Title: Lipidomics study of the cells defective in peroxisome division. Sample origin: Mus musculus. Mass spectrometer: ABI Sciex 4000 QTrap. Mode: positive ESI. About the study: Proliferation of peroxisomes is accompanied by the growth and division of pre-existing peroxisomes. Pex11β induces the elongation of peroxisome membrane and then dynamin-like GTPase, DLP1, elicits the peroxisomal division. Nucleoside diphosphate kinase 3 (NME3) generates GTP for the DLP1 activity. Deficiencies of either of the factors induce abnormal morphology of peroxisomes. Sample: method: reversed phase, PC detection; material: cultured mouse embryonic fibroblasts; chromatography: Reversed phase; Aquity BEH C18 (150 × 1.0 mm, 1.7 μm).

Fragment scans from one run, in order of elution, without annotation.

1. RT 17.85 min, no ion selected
DOMINANT [above 25% of base peak]: 496.5	621.6	623.9

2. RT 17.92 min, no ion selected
DOMINANT [above 25% of base peak]: 403.2	428.9	523.0	637.0

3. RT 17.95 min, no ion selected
DOMINANT [above 25% of base peak]: 524.9	547.0	1142.3

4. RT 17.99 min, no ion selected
DOMINANT [above 25% of base peak]: 550.3

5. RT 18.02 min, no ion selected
DOMINANT [above 25% of base peak]: 641.1

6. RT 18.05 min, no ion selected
DOMINANT [above 25% of base peak]: 635.0	883.2

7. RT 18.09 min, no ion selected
DOMINANT [above 25% of base peak]: 759.0

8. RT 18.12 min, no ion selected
DOMINANT [above 25% of base peak]: 560.3	739.7	775.2

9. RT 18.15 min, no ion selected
DOMINANT [above 25% of base peak]: 500.5	666.8	847.3

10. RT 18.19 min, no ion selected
DOMINANT [above 25% of base peak]: 524.7	525.2	699.5	1085.4

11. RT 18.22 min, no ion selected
DOMINANT [above 25% of base peak]: 432.5	524.4	799.0

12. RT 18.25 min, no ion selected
DOMINANT [above 25% of base peak]: 524.9	879.8
